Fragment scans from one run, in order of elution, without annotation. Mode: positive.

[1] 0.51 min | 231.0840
over 40% at m/z 231.0846.
up to 10% at m/z 82.0631, 86.0954, 87.0815, 116.0673, 121.0626, 125.0135, 128.0353, 132.0999, 133.0329, 137.0587, 138.1147, 149.9818, 157.0223, 170.0448, 170.1023, 170.1174, 173.0841, 177.0417, 186.9327, 194.0362, 196.0597, 212.0666, 219.0050, 229.0821.

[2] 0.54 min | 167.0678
over 40% at m/z 120.0806, 167.0704.
10 to 40% at m/z 121.0848.
up to 10% at m/z 84.9573, 85.0234, 97.0509, 102.0278, 104.0539, 122.0113, 122.0382, 123.0790, 124.0516, 125.9655, 126.0477, 127.0412, 130.0087, 131.0483, 132.0444, 135.0444, 138.0353, 143.1239, 146.0371, 149.0596, 149.0967, 155.0348.

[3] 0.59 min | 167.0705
over 40% at m/z 167.0704.
10 to 40% at m/z 120.0793, 121.0798.
up to 10% at m/z 107.0882, 108.0417, 112.0838, 113.9619, 120.0177, 120.9820, 123.0787, 125.0556, 127.0762, 131.0517, 135.0269, 135.0559, 141.0509, 143.9964, 149.0952, 151.0265, 151.0972, 162.0104.

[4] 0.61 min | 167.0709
over 40% at m/z 167.0690.
10 to 40% at m/z 120.0805, 125.0585.
up to 10% at m/z 84.9572, 89.0578, 95.0477, 105.0703, 107.0680, 109.0684, 118.0529, 121.0646, 121.0825, 123.0816, 124.0510, 126.0603, 127.9383, 130.9977, 142.0537, 143.9988, 149.0556, 150.0664, 151.0523, 165.0082.

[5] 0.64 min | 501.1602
over 40% at m/z 501.1578.
10 to 40% at m/z 150.0757, 203.9568, 300.1212, 307.1208, 320.1063, 334.0527, 339.1077, 347.9549.
up to 10% at m/z 197.0828, 199.0970, 204.0954, 206.0617, 210.0721, 219.0472, 224.0871, 250.1156, 253.9995, 274.8989, 297.0035, 302.0970, 314.0667, 328.1895, 331.0392, 333.0144, 336.1104, 344.0039, 345.0141, 355.1007, 366.3393, 406.0305, 445.1660, 463.1178, 483.5926, 499.2128, 499.3045.

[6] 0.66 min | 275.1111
over 40% at m/z 275.1100.
10 to 40% at m/z 190.0494.
up to 10% at m/z 109.0306, 145.0137, 154.0812, 159.0887, 163.0274, 171.1034, 185.1352, 188.1203, 189.0412, 192.0627, 196.0866, 199.0227, 207.0775, 215.0829, 220.1240, 221.0856, 223.0955, 228.0785, 229.0971, 231.9471, 237.0751, 238.1189, 239.0911, 256.2084, 259.1119.

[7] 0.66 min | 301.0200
over 40% at m/z 186.0918, 221.0585.
10 to 40% at m/z 165.0580, 184.0752, 185.0818, 222.0634, 223.0563, 301.0235.
up to 10% at m/z 86.0961, 97.0666, 108.0631, 108.0795, 115.0867, 123.1124, 135.0899, 141.0738, 155.0333, 157.0168, 157.0876, 167.0696, 169.0643, 170.0725, 172.9866, 187.0948, 204.0295, 205.0305, 211.0616, 215.0567, 218.0449, 218.0825, 219.0735, 219.9659, 256.0826, 266.1414, 293.0907, 299.1436.

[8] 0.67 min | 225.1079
over 40% at m/z 225.1109.
10 to 40% at m/z 173.0167, 206.0748.
up to 10% at m/z 93.0666, 95.0831, 104.0285, 105.9881, 125.0603, 151.0764, 155.0724, 160.0566, 163.0248, 163.0730, 163.0987, 164.0788, 166.0406, 166.0994, 175.0162, 179.0820, 182.0770, 182.9875, 183.0327, 186.0867, 189.0832, 196.1027, 197.0543, 197.1519, 206.0954, 207.0504, 207.0800, 207.1074, 208.0948, 211.0301, 221.0343, 223.0863.

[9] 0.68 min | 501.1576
over 40% at m/z 501.1564.
10 to 40% at m/z 317.0841.
up to 10% at m/z 120.0777, 165.0238, 169.0791, 173.1031, 191.0438, 199.0944, 201.1135, 203.0219, 221.0517, 223.0600, 234.9915, 241.1035, 245.0472, 255.0643, 270.9963, 281.1405, 290.0333, 291.0536, 297.1171, 298.1333, 304.0919, 318.0923, 318.9543, 320.1102, 325.0012, 347.0775, 359.1738, 383.1086, 388.1348, 401.0735, 403.0867, 422.0714, 437.0739, 450.2487.

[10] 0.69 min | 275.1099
over 40% at m/z 275.1094.
up to 10% at m/z 122.0596, 123.0838, 127.0711, 128.0807, 131.0878, 139.0720, 141.0916, 147.0474, 155.0717, 157.0950, 159.0756, 169.0266, 177.9856, 187.9214, 189.0808, 199.0555, 205.0386, 207.0554, 210.0228, 210.9703, 214.0974, 215.0921, 218.9587, 221.0781, 230.1220, 241.1031, 251.0085, 257.1610, 259.1125, 260.1134, 260.1431, 263.0459.

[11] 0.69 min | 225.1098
over 40% at m/z 225.1084.
10 to 40% at m/z 169.1094, 189.0592.
up to 10% at m/z 85.0289, 125.0585, 129.9798, 140.0408, 149.1042, 152.0670, 154.1246, 154.9642, 155.0713, 161.0557, 164.0470, 169.0305, 175.0036, 178.0860, 181.0456, 183.0357, 206.0496, 206.0878, 207.1167, 208.0954, 209.0956, 209.1374, 213.0492.

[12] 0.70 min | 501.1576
over 40% at m/z 501.1574.
10 to 40% at m/z 243.0389, 317.0860.
up to 10% at m/z 153.0706, 164.0752, 165.0401, 172.0956, 193.0623, 195.1023, 208.0947, 210.9732, 221.0563, 241.1061, 244.0464, 247.0682, 271.0279, 275.0841, 281.1072, 295.1078, 297.1018, 297.1683, 299.0244, 299.1483, 304.0144, 323.0081, 332.9083, 337.0784, 369.1302, 372.1471, 373.0511, 381.9893, 393.1833, 405.1588, 409.0729, 414.1334, 447.2182.

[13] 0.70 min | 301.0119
over 40% at m/z 221.0605.
10 to 40% at m/z 185.0822, 186.0906, 222.0626, 223.0594, 301.0146.
up to 10% at m/z 93.0705, 102.0889, 102.9675, 105.0782, 129.1017, 130.0558, 140.0356, 142.0503, 144.1039, 151.0779, 157.0814, 167.1131, 173.0062, 184.0710, 184.1722, 190.9666, 204.0384, 206.0237, 224.0577, 231.0694, 233.0599, 243.9697, 256.0380, 259.0371, 261.0873, 269.1562, 282.1145, 283.1363, 299.1179.

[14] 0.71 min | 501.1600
over 40% at m/z 501.1583.
10 to 40% at m/z 317.0851.
up to 10% at m/z 142.9411, 155.0031, 157.0467, 163.0629, 188.0302, 196.0771, 198.0514, 216.0327, 221.0670, 223.0981, 225.1078, 234.0738, 240.0933, 243.0299, 245.0354, 247.0503, 257.1002, 267.1170, 271.0297, 273.0644, 295.1639, 297.0631, 299.1402, 300.1396, 304.0826, 312.0909, 335.0492, 340.2508, 350.1302, 393.1999, 401.0863, 424.0923, 481.3409, 499.1567.

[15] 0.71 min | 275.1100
over 40% at m/z 275.1099.
10 to 40% at m/z 217.1032.
up to 10% at m/z 95.0595, 112.0451, 142.0359, 145.0379, 149.0943, 151.0782, 161.9593, 167.0774, 168.0349, 168.0642, 172.9432, 176.9635, 181.0804, 197.1179, 217.0809, 219.0416, 223.0125, 223.1324, 229.0982, 232.0805, 233.0743, 234.1167, 238.0773, 239.0939, 239.1252, 241.1124, 242.1379, 243.0121, 257.0950, 259.0898, 260.1231, 273.1176.

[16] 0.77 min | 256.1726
over 40% at m/z 239.1486.
10 to 40% at m/z 89.0593, 133.0867.
up to 10% at m/z 90.0682, 110.0764, 121.0619, 128.0718, 129.0351, 133.0629, 133.1533, 134.0918, 141.0902, 151.0945, 162.0835, 163.0680, 171.0797, 177.0063, 177.1043, 179.0750, 185.0419, 190.0638, 191.0732, 193.0963, 195.1248, 196.0582, 202.0489, 205.0329, 205.0604, 206.0406, 207.0749, 219.0753, 221.0787, 239.0647, 240.1537, 240.1808, 256.1726.

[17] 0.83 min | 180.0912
over 40% at m/z 171.0866, 180.0907.
10 to 40% at m/z 118.0411, 127.0509, 175.7943.
up to 10% at m/z 81.0347, 83.0477, 92.0615, 107.0500, 109.0589, 116.9643, 143.1102, 147.0487, 148.0382, 151.0714, 151.1202, 153.0214, 153.0496, 153.0909, 155.0328, 158.0630, 162.0878, 168.0520.

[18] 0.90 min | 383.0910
over 40% at m/z 225.1092, 383.0948.
10 to 40% at m/z 183.1038, 221.0761, 223.0948, 305.1548.
up to 10% at m/z 111.0762, 125.0945, 137.0183, 145.0471, 181.0832, 185.0394, 195.0666, 203.0614, 211.0872, 217.0721, 221.0475, 223.1231, 224.0525, 225.7926, 226.1100, 232.1017, 233.0733, 240.0514, 248.1026, 249.0471, 251.0147, 263.0849, 265.0706, 274.1404, 301.1261, 302.1301, 314.1103, 347.1051, 355.1721, 368.8553.

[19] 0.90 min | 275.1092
over 40% at m/z 275.1118.
up to 10% at m/z 81.0684, 97.9934, 111.0579, 126.0960, 135.0329, 142.9593, 157.0429, 182.1049, 183.0215, 195.1003, 195.1305, 198.0977, 200.0553, 203.0893, 217.0625, 217.1053, 218.0834, 219.0784, 224.0521, 225.0159, 226.1391, 231.0758, 235.0744, 238.1166, 241.1125, 256.1651, 259.1062, 263.0746.

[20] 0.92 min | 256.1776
over 40% at m/z 239.1484.
10 to 40% at m/z 89.0592, 133.0834.
up to 10% at m/z 107.0810, 111.0496, 125.0860, 136.0670, 145.8363, 149.0481, 153.0944, 165.0670, 171.0859, 177.1194, 181.0559, 189.0868, 209.1977, 215.1096, 237.0563, 240.1501.

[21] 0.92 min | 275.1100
over 40% at m/z 275.1118.
up to 10% at m/z 89.0648, 126.0927, 136.0740, 152.0319, 152.1078, 172.0946, 173.1338, 175.0254, 195.0648, 195.0920, 199.9673, 203.1465, 207.0513, 217.0769, 221.2215, 224.0555, 233.0660, 238.1389, 239.0960, 262.9967.

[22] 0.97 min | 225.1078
over 40% at m/z 225.1093.
10 to 40% at m/z 139.0505.
up to 10% at m/z 111.0449, 118.0470, 123.0035, 125.0957, 126.0444, 127.0771, 135.0447, 136.9345, 138.0924, 142.0614, 148.0446, 150.9707, 157.0775, 160.0571, 161.0105, 161.0297, 167.9634, 175.0912, 178.0850, 181.0399, 206.1294, 206.9839, 207.1302.

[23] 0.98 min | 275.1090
over 40% at m/z 275.1108.
10 to 40% at m/z 217.1058.
up to 10% at m/z 86.0988, 97.0644, 107.0850, 110.0697, 119.0009, 125.1117, 143.1043, 163.0053, 165.0873, 173.0677, 181.0473, 183.0971, 191.1074, 195.0292, 201.1227, 203.1732, 210.1159, 215.0481, 220.0635, 225.0630, 229.0705, 229.1455, 230.0461, 243.1501, 247.0174, 259.1093.

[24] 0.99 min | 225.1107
over 40% at m/z 225.1116.
10 to 40% at m/z 89.0656.
up to 10% at m/z 85.0306, 85.0661, 113.0408, 124.9875, 139.1090, 140.0574, 141.0167, 148.0583, 151.0823, 154.9436, 166.0422, 173.1374, 178.0863, 183.0597, 183.1016, 187.0945, 188.9700, 190.9626, 192.9933, 201.0473, 203.0233, 206.0820, 207.0245, 207.0643, 207.0957, 207.1204, 209.0616, 209.0911, 209.1133.

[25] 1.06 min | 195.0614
over 40% at m/z 195.0640.
10 to 40% at m/z 133.0852, 159.0364, 168.0754, 170.9748.
up to 10% at m/z 134.0594, 137.0630, 137.0937, 149.0952, 158.9955, 176.0632, 179.0729, 187.1059, 188.9260, 190.0538.

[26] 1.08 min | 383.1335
over 40% at m/z 223.0938, 225.1094, 383.1314.
10 to 40% at m/z 181.0845, 183.1018, 226.1145.
up to 10% at m/z 167.1070, 182.0859, 185.0462, 195.0629, 199.0952, 205.0787, 209.0768, 214.0836, 224.0956, 282.0734, 304.0589, 321.1364, 331.2196.

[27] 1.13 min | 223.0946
over 40% at m/z 223.0940.
up to 10% at m/z 85.0579, 93.0723, 95.0507, 109.0230, 111.0815, 120.0825, 125.0973, 132.9792, 136.0755, 139.1129, 151.0520, 162.0826, 163.0385, 177.0169, 180.0448, 185.0658, 201.0127, 207.0612, 207.1090, 213.1177, 218.0547.

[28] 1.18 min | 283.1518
over 40% at m/z 283.1518.
10 to 40% at m/z 147.0874, 207.0981, 209.0747.
up to 10% at m/z 81.0687, 129.0543, 131.0206, 131.0896, 137.0588, 139.0781, 152.0672, 153.0977, 169.0362, 184.8166, 191.0749, 192.1605, 196.0282, 219.0909, 221.0981, 226.0434, 227.2482, 236.1322, 254.0069, 257.0699, 266.1465.

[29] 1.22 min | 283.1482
over 40% at m/z 283.1515.
10 to 40% at m/z 143.0735, 221.1010, 223.0989, 246.0723, 281.1400.
up to 10% at m/z 87.0436, 99.0457, 110.0982, 116.0682, 125.0700, 131.0727, 133.0475, 141.0315, 157.0163, 161.9902, 163.0303, 163.0835, 174.0870, 181.1282, 182.0911, 183.0977, 192.9144, 193.1260, 205.0519, 214.9943, 215.0272, 219.0186, 231.0547, 240.0664, 241.1077, 253.1156, 257.0767, 265.1042, 269.0700, 275.0890.

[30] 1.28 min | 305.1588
over 40% at m/z 305.1592.
10 to 40% at m/z 171.0465, 207.0166, 303.1157.
up to 10% at m/z 113.0635, 123.0404, 127.1134, 135.0471, 137.0036, 137.0535, 144.1149, 148.1169, 162.0928, 167.0705, 183.1031, 190.0875, 193.0738, 203.0111, 204.0779, 206.0648, 222.0791, 232.0645, 251.0780, 260.0784, 264.0811, 271.1289, 287.1033, 287.1998, 295.0729, 300.0572, 303.0741, 303.1472.

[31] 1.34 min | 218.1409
over 40% at m/z 183.1020, 201.1163.
10 to 40% at m/z 167.1017, 184.1075, 218.1390.
up to 10% at m/z 108.0761, 109.1008, 113.0962, 119.0874, 125.0591, 139.0761, 144.0825, 157.1244, 158.1140, 165.0623, 165.0972, 172.0790, 176.0710, 181.0840, 181.1290, 183.0618, 183.8794, 185.1122, 208.9970.

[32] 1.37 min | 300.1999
over 40% at m/z 283.1773.
10 to 40% at m/z 89.0598, 133.0867, 177.1115.
up to 10% at m/z 90.0649, 123.0814, 131.0022, 134.0868, 137.0625, 145.0406, 178.1235, 197.0942, 205.0326, 205.1256, 209.0414, 209.0934, 220.0873, 221.0874, 221.1280, 235.0308, 241.1071, 252.1243, 255.0491, 256.0757, 256.1704, 257.0616, 273.0275, 275.9660, 280.1284, 281.1097, 282.1257, 283.1440, 284.1813, 285.0561, 288.0979, 298.3083.

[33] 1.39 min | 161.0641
over 40% at m/z 161.0677.
10 to 40% at m/z 111.0290, 131.0429, 135.0540, 138.0437.
up to 10% at m/z 96.0152, 120.0504, 139.0445, 140.0444, 147.0452, 148.0377, 151.0228.

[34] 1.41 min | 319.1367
over 40% at m/z 319.1376.
10 to 40% at m/z 261.1252.
up to 10% at m/z 89.0573, 95.0479, 111.0437, 116.9231, 132.1034, 141.0540, 146.0467, 153.0527, 155.0690, 155.9706, 167.0673, 173.9590, 177.0618, 179.9759, 189.0755, 191.0691, 208.0889, 247.0834, 248.9213, 257.0941, 257.1141, 258.0728, 259.0475, 261.0052, 291.1110, 300.0504, 300.2237, 301.1469, 303.1322.

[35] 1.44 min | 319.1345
over 40% at m/z 319.1380.
10 to 40% at m/z 303.1439.
up to 10% at m/z 115.0772, 141.0746, 161.0129, 197.1487, 202.0486, 209.0246, 222.0613, 253.1034, 257.0606, 263.1514.

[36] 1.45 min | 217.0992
over 40% at m/z 144.0819, 183.1029.
10 to 40% at m/z 127.0769, 155.1095, 165.0936, 181.0737, 184.1015, 195.0729, 201.1139.
up to 10% at m/z 85.0639, 99.0431, 113.0154, 113.0504, 115.0724, 121.0520, 123.0788, 126.0445, 138.0620, 143.0768, 147.1149, 154.0273, 154.0960, 161.0767, 162.0777, 168.0020, 169.0614, 172.0944, 183.0710, 193.0007, 198.1210, 199.0963, 202.1185, 207.0547.

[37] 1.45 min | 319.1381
over 40% at m/z 319.1364.
10 to 40% at m/z 303.1431.
up to 10% at m/z 85.1030, 129.0019, 133.0312, 183.1003, 214.1194, 222.0488, 225.0478, 254.0880, 275.1099, 275.1651, 278.0710, 300.9955, 303.0082, 317.2043.

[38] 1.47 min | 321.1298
over 40% at m/z 303.1415, 319.1379.
10 to 40% at m/z 321.1323.
up to 10% at m/z 85.0986, 89.0604, 98.9782, 133.0688, 134.0860, 137.0069, 142.0178, 165.0045, 165.1160, 173.0449, 201.0054, 209.0421, 228.0569, 230.1394, 241.0471, 245.0717, 247.0672, 256.0973, 261.1380, 262.0247, 262.1278, 267.1990, 275.1169, 279.1633, 288.0818, 302.1665, 304.1692, 317.0937.

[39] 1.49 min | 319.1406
over 40% at m/z 319.1367.
10 to 40% at m/z 261.1312.
up to 10% at m/z 97.0996, 98.0617, 100.9894, 110.0618, 132.9580, 133.0666, 136.0403, 151.0725, 151.0930, 153.0577, 155.1064, 167.0722, 176.0737, 177.0510, 179.9360, 183.0970, 188.0853, 192.1058, 199.0977, 211.0468, 224.1017, 228.0389, 229.0464, 237.0331, 246.1043, 263.1439, 267.0514, 268.0352, 300.0456, 303.1338, 304.1750, 311.1018, 317.1692, 317.2056.

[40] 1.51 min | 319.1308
over 40% at m/z 133.0853, 141.0637, 161.0127, 176.0891, 183.1082, 185.0779, 188.0525, 203.0567, 204.0608, 216.0604, 223.1405, 245.0747, 246.1862, 246.9850, 251.9845, 252.0952, 261.1341, 266.1489, 272.0423, 273.0748, 273.1275, 281.1256, 287.0524, 287.1318, 302.1272, 303.1481, 317.1373, 317.2158.
10 to 40% at m/z 176.0713, 193.0864, 219.1132, 224.9769, 239.0214, 242.0960, 283.1584, 308.1704.
